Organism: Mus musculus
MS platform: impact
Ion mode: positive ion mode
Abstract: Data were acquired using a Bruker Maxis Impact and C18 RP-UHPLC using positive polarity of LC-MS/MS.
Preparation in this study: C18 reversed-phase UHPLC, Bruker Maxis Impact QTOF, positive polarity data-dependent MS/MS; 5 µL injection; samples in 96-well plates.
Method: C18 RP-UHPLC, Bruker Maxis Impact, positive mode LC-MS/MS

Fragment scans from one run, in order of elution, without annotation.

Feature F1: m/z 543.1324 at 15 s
Product m/z,I
365.1059,100
543.1324,39
201.9339,19
366.1082,11
363.9876,8
203.9315,3
185.9587,2
541.1734,2

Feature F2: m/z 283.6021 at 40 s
Product m/z,I
137.0473,100
123.0817,18
138.0488,14
136.0608,9
131.0495,7
153.0430,6
110.0363,5

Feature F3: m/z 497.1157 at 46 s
Product m/z,I
136.0624,100
437.1546,18
177.0355,16
348.0710,15
130.0493,14
208.0602,10
293.0972,9
428.0338,8
231.0405,7
335.0838,7
175.0536,7
137.0652,6
292.0917,6
264.0651,5

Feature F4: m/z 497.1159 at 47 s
Product m/z,I
136.0630,100
177.0333,20
348.0724,16
437.1508,16
428.0396,9
130.0523,8
137.0631,8
261.1273,8
208.0634,8
293.0984,8
159.0616,6
231.0454,5
306.0764,5
142.0892,5

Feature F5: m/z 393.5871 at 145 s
Product m/z,I
136.0632,100
243.0886,19
341.1261,11
359.1365,10
216.0782,7
178.0701,6
214.0754,5
172.0889,5
229.0866,5
159.0929,4
348.0673,4
244.0998,4
232.0863,4
334.0984,3

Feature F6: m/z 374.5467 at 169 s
Product m/z,I
243.0887,100
172.0879,19
216.0788,12
198.0673,7
200.0836,7
244.0903,5
359.1367,5
130.0653,2

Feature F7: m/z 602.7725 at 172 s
Product m/z,I
129.1035,100
110.0730,44
270.1213,43
602.7759,24
371.1946,24
353.1832,18
84.0830,17
225.0997,17
357.1526,16
130.1073,14
428.1927,12
240.1333,11
253.0952,10
195.1159,10

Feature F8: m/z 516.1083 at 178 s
Product m/z,I
475.1268,100
130.0513,82
304.0742,76
275.0706,60
148.0398,42
172.0623,38
247.0741,31
189.0339,30
179.0508,28
315.0646,24
338.0951,24
476.1337,17
297.0542,17
201.0657,16

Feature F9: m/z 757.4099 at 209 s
Product m/z,I
284.1617,100
383.2294,56
256.1667,29
185.0933,24
285.1641,19
496.3121,18
384.2350,15
375.1884,14
244.0941,9
213.1608,9
243.1378,8
474.2587,7
497.3183,7
262.1045,6

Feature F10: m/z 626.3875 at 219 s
Product m/z,I
623.0315,100
624.0335,27
541.0081,13
559.0184,5
622.0280,5
478.9936,4
540.0045,3
476.9983,2
394.9730,2
477.9911,2
542.0107,2

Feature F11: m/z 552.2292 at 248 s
Product m/z,I
552.2307,100
534.2155,10
411.2515,9
148.0063,9
536.2664,6
535.2263,5
536.2228,4
518.2502,3
412.2554,3

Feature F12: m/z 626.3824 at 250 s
Product m/z,I
623.0315,100
624.0339,27
541.0104,10
622.0299,5
478.9891,4
559.0148,4
477.9943,3
540.0054,3
542.0101,3

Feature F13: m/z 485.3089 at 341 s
Product m/z,I
485.3087,100
483.2895,14
323.3051,6
123.0588,3

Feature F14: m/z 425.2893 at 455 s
Product m/z,I
425.2908,100
355.2173,17
339.2232,9
357.2310,8
337.2050,7
311.2968,7
205.0404,6

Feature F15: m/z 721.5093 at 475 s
Product m/z,I
721.5075,100
134.0923,1

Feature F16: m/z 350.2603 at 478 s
Product m/z,I
331.2176,100
313.2076,58
149.0128,43
131.0035,39
223.0491,31
332.2193,20
295.1958,19
167.0226,18
313.2746,15
112.0307,14
314.2109,11
239.2372,10
109.1004,7
231.1452,5

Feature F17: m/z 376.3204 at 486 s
Product m/z,I
376.3216,100
337.2084,11
335.1702,8
334.1686,7
331.1313,3

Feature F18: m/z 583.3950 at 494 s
Product m/z,I
583.3948,100
581.3375,6
447.2922,6
313.2035,5
117.0912,3

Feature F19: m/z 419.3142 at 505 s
Product m/z,I
419.3150,100
331.2181,10
313.2056,3
375.1895,2

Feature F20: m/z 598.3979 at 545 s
Product m/z,I
598.3987,100
595.4240,2
89.0620,2
133.0900,2
177.1133,1

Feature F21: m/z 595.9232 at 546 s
Product m/z,I
593.4000,100
594.4086,47
177.1150,42
111.0444,39

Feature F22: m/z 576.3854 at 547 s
Product m/z,I
576.3862,100
144.0775,3
133.0879,2
177.1151,2
89.0610,2
573.4691,1
574.4271,1
573.4196,1
573.5082,1
166.0918,1

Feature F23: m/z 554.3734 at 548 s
Product m/z,I
554.3739,100
551.6333,14
551.3282,4
552.3334,4
552.6373,3
144.0800,3
177.1146,2
133.0906,2
551.3932,2
550.6333,2

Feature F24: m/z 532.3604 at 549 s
Product m/z,I
532.3601,100
177.1147,2
525.2830,2
144.0797,1
133.1089,1
529.3468,1
530.3901,1

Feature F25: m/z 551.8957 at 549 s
Product m/z,I
493.3289,100

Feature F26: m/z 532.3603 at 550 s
Product m/z,I
532.3607,100
529.3923,3
365.1061,3

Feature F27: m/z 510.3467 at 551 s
Product m/z,I
510.3461,100
507.4049,4
508.4070,3
508.5824,2
133.0901,2

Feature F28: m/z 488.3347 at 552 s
Product m/z,I
488.3331,100
487.3592,5
488.4046,5

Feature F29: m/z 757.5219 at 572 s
Product m/z,I
757.5200,100
117.0915,8

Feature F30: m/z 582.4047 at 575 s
Product m/z,I
582.4033,100
558.0192,8
579.3549,5
109.1025,4
579.4435,3

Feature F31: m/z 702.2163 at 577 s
Product m/z,I
355.0718,100
299.0643,60
223.0658,49
356.0710,38
359.0286,30
285.0104,29
429.0888,24
371.1071,21
225.0428,19
360.0326,18
341.0186,17
357.0711,14
361.0304,14
281.0511,13

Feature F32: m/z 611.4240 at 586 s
Product m/z,I
611.4251,100
609.4274,3

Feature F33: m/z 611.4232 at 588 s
Product m/z,I
611.4267,100
469.3450,2

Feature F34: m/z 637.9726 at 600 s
Product m/z,I
115.1131,100
635.5034,86

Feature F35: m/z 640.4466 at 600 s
Product m/z,I
640.4456,100
173.1548,2
638.7458,1

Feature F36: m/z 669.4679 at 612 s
Product m/z,I
669.4675,100
173.1576,2

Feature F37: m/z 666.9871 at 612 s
Product m/z,I
667.4532,100

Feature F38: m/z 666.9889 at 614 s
Product m/z,I
173.1545,100
